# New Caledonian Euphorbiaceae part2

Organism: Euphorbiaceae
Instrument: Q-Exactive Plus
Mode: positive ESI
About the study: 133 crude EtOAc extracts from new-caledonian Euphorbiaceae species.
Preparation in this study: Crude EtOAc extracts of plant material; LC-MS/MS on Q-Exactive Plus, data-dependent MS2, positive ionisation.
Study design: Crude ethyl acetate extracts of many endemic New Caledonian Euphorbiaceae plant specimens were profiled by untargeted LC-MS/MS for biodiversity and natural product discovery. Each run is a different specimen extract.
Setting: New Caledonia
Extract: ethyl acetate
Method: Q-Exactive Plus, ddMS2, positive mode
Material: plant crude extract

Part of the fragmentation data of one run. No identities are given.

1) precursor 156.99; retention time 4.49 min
115.9643 999, 125.0026 779, 106.9922 687, 74.9381 317, 97.0080 250, 133.9746 185, 78.9976 126, 92.9485 112, 126.9555 40, 72.9376 33, 113.9638 30

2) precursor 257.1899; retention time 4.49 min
185.1323 999, 145.1011 748, 257.1899 688, 159.1169 659, 201.0909 385, 183.1167 342, 157.1010 332, 129.0697 322, 197.9749 304, 131.0854 291, 234.9512 283, 239.1793 280, 57.0342 274, 143.0854 266, 206.9171 258, 95.0860 230, 117.0698 195, 171.1169 192, 101.9502 184, 173.1327 183, 81.0703 174, 69.0705 162, 67.0549 162, 197.1333 156, 79.0547 145, 109.1015 100, 119.0857 100, 169.1013 100, 196.9345 89, 242.1299 84, 234.9132 79, 83.0862 79, 93.0705 77, 133.1021 76, 121.1015 72, 186.1361 71

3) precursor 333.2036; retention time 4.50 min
333.2034 999, 301.1767 567, 277.1057 69, 93.0704 65

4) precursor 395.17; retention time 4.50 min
98.0968 999, 311.1169 493, 182.1537 147, 335.2175 43, 312.1199 35

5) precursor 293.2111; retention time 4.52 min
151.1117 999, 93.0702 745, 81.0704 709, 95.0858 567, 71.0861 530, 177.1274 469, 133.1012 464, 107.0860 458, 91.0546 447, 163.1118 444, 119.0858 433, 105.0703 418, 275.2002 395, 131.0856 395, 67.0549 374, 79.0546 359, 159.1163 359, 95.0495 358, 121.1015 334, 69.0706 331, 55.0550 324, 57.0341 311, 99.0807 308, 107.0496 306, 117.0701 305, 109.0649 299, 219.1739 289, 161.0958 280, 173.1320 277, 149.0964 267, 109.1015 260, 83.0861 246, 145.1011 218, 147.1166 216, 135.1166 204, 123.0805 195

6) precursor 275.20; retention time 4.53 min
275.2003 999, 133.1012 921, 147.1167 916, 119.0857 800, 105.0701 769, 91.0546 466, 159.1166 396, 81.0704 367, 95.0858 322, 107.0857 310, 145.1012 310, 161.1324 308, 93.0703 298, 67.0549 294, 131.0856 247, 69.0705 227, 83.0860 224, 55.0550 200, 79.0547 197, 185.1317 181, 257.1889 174, 121.1012 173, 57.0341 167, 173.1324 159, 109.1016 155, 163.1113 139, 117.0699 139, 149.0959 129, 203.1428 129, 161.0961 111, 109.0651 94, 183.1165 93, 157.1011 89, 135.1166 88, 71.0861 86, 201.1272 80

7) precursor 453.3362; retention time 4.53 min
201.1637 999, 189.1638 937, 95.0858 703, 119.0856 657, 187.1479 610, 107.0858 609, 133.1013 542, 159.1165 458, 121.1013 409, 145.1013 394, 215.1788 393, 147.1169 384, 173.1326 379, 81.0703 362, 161.1329 360, 175.1481 353, 109.1012 345, 213.1633 317, 105.0703 304, 219.1739 254, 177.1637 253, 199.1483 241, 149.1329 233, 93.0703 218, 135.1169 217, 123.1170 203, 163.1481 190, 191.1797 182, 203.1797 175, 407.3283 154, 191.1440 147, 131.0855 88, 255.2114 87, 227.1786 87, 241.1948 85, 83.0496 81

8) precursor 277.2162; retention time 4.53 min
93.0702 999, 121.1013 782, 135.1168 727, 107.0858 713, 95.0859 558, 81.0704 541, 79.0547 493, 149.1325 428, 67.0548 368, 277.2156 293, 109.1014 242, 119.0856 239, 133.1013 228, 69.0705 225, 71.0497 213, 105.0703 187, 91.0548 180, 55.0549 180, 147.1166 173, 57.0342 143, 83.0859 143, 161.1321 113, 173.1322 110, 163.1484 108, 131.0856 102, 145.1015 95, 137.0960 93, 97.1014 93, 159.1169 91, 111.0805 78, 187.1482 76, 123.0807 74, 85.0652 72, 123.1170 72, 171.1167 71, 109.0651 70

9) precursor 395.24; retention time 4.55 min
98.0968 999, 311.1171 547, 182.1540 141, 395.2420 123, 335.2185 72, 195.0991 62

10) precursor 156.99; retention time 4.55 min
115.9642 999, 125.0026 726, 106.9922 629, 74.9381 316, 97.0079 238, 133.9746 173, 78.9975 121, 92.9484 95, 126.9556 30

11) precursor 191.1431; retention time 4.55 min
191.1428 999, 107.0858 955, 121.1012 859, 109.1014 856, 173.1324 715, 131.0856 678, 133.1012 576, 71.0498 481, 147.1167 331, 105.0700 312, 149.1326 310, 105.9633 285, 135.0807 285, 123.0806 276, 163.0279 259, 67.0549 211, 93.0704 209, 145.1012 183, 149.0962 178, 85.0652 165, 81.0703 155, 97.0651 149, 150.9512 147, 119.0858 145, 61.0112 142, 95.0861 142, 121.0651 127, 91.0547 122, 56.9654 119, 119.0015 116, 69.0704 107, 109.0652 56, 146.9461 56, 62.0191 53, 158.1095 51, 79.0548 49

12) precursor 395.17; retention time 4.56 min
98.0967 999, 311.1169 529, 182.1539 182, 195.0988 59, 335.2173 39, 312.1197 37

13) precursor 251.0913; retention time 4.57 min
69.0341 999, 105.0337 682, 83.0496 373, 123.0441 210, 85.0288 185, 111.0443 140, 79.0548 90, 71.0496 75, 129.0543 63, 55.0549 56, 71.0132 48, 95.0495 37

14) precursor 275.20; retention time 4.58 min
133.1012 999, 275.1998 843, 119.0856 818, 105.0701 810, 147.1167 696, 91.0546 444, 81.0704 438, 145.1012 342, 95.0859 316, 93.0701 306, 67.0547 290, 159.1168 274, 69.0705 273, 131.0855 257, 107.0858 255, 55.0549 237, 79.0547 212, 161.1326 194, 83.0858 165, 135.1166 161, 149.0964 159, 109.1014 146, 257.1898 139, 117.0700 139, 121.1012 132, 109.0650 128, 163.1115 113, 173.1327 111, 157.1013 94, 107.0492 92, 175.1118 54, 171.1168 53, 183.1172 52, 135.0806 49, 197.1325 45, 247.2061 42

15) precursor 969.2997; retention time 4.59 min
581.1625 999, 272.0652 769, 351.1047 542, 333.0941 480, 459.1265 398, 151.0365 290, 185.0571 256, 209.0420 242, 273.0726 210, 105.0336 164, 411.1253 159, 393.1147 151, 337.0893 150, 277.0683 145, 93.0314 144, 582.1648 125, 122.0339 107, 399.1031 72, 331.0774 68, 145.0257 64, 460.1284 53, 127.0390 52, 521.1402 50

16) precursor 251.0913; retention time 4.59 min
69.0341 999, 105.0338 730, 83.0496 391, 123.0442 223, 85.0288 173, 111.0442 142, 79.0547 114, 106.0371 87, 71.0497 79, 129.0547 73, 70.0374 66, 55.0549 60, 71.0134 42, 84.0529 41, 124.0475 33

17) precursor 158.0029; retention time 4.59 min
125.0026 999, 106.9922 988, 97.0079 334, 115.9642 234, 78.9975 186, 128.9507 145, 55.9351 122, 117.9597 92, 74.9381 91, 135.9452 73, 133.9745 39, 146.9612 37, 102.0917 35, 76.9335 34

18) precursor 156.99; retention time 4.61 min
115.9642 999, 125.0025 740, 106.9922 641, 74.9380 329, 97.0079 230, 133.9746 183, 78.9975 119, 92.9484 102, 63.9764 43, 110.0714 31

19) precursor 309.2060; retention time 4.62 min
113.0599 999, 105.0336 368, 85.0651 267, 57.0341 265, 95.0494 198, 109.0650 163, 81.0703 92, 95.0858 83, 93.0701 80, 135.0805 76, 107.0854 74, 85.0288 69, 79.0546 68, 163.1124 66, 83.0859 52, 145.1004 47, 137.0965 42, 171.1152 39

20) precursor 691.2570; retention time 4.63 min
691.2562 999, 453.3006 16, 229.0260 14, 290.1438 14, 330.3181 13, 69.8929 13

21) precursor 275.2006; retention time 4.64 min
133.1012 999, 275.2002 944, 147.1167 888, 119.0856 813, 105.0701 808, 91.0546 486, 81.0704 478, 145.1012 438, 159.1167 362, 93.0702 356, 95.0858 354, 107.0858 343, 131.0853 325, 67.0548 320, 69.0704 276, 121.1012 229, 79.0547 220, 55.0549 219, 173.1320 202, 161.1329 197, 83.0860 191, 109.1015 190, 149.0959 186, 109.0652 172, 135.1168 165, 123.0807 161, 135.0806 148, 117.0700 142, 57.0341 141, 191.1422 131, 64.9814 128, 257.1902 126, 171.1170 125, 185.1324 111, 239.1797 103, 163.1114 103

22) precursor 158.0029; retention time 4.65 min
125.0025 999, 106.9922 962, 97.0079 329, 115.9642 261, 78.9975 196, 128.9507 135, 55.9351 109, 117.9596 107, 74.9381 94, 135.9452 69, 146.9612 45, 102.0916 40, 133.9746 38, 76.9335 34

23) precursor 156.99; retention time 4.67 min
115.9642 999, 125.0026 628, 106.9922 553, 74.9381 314, 97.0079 205, 133.9745 178, 78.9975 106, 92.9484 103, 126.9554 33

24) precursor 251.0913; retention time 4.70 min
69.0340 999, 105.0337 699, 83.0496 368, 123.0441 225, 79.0546 156, 85.0289 146, 111.0444 142, 63.9945 129, 71.0497 90, 129.0547 90, 63.9983 89, 55.0548 80, 204.9281 72, 81.0703 34

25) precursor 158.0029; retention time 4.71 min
125.0025 999, 106.9921 928, 97.0079 320, 115.9642 217, 78.9975 175, 128.9507 119, 55.9351 104, 117.9596 100, 74.9380 85, 135.9453 62, 146.9611 39, 133.9745 37, 102.0916 35

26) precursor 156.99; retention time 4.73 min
115.9641 999, 125.0025 633, 106.9921 563, 74.9380 296, 97.0079 205, 133.9745 190, 78.9974 107, 92.9484 105, 126.9553 31

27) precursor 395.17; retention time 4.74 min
98.0967 999, 311.1171 547, 182.1537 172, 312.1203 45, 395.1702 31

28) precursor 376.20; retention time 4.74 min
358.1957 999, 376.2017 701, 359.1989 580, 211.0785 349, 57.0705 231, 319.1357 168, 343.1721 161, 155.0160 97, 320.1391 90, 212.0817 82, 344.1758 78, 360.1966 56, 302.1335 48

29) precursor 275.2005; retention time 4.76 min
133.1011 999, 275.2002 963, 119.0857 875, 105.0702 853, 147.1167 813, 81.0704 557, 95.0859 468, 91.0546 465, 145.1013 375, 93.0703 335, 107.0858 309, 121.1012 307, 55.0549 302, 159.1170 287, 67.0549 281, 79.0546 270, 131.0858 267, 69.0704 254, 161.1324 218, 109.1014 192, 83.0862 186, 173.1326 170, 149.0960 168, 163.1117 147, 135.1170 138, 257.1891 132, 107.0494 126, 117.0697 123, 135.0802 115, 121.0647 114, 109.0649 103, 157.1013 98, 171.1171 63, 123.0806 58, 95.0497 56, 143.0860 55

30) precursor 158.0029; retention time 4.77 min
125.0026 999, 106.9922 886, 97.0079 317, 115.9642 260, 78.9975 179, 128.9507 116, 117.9596 112, 55.9351 98, 74.9380 95, 135.9453 66, 133.9745 42, 102.0916 35, 76.9335 34, 146.9611 33
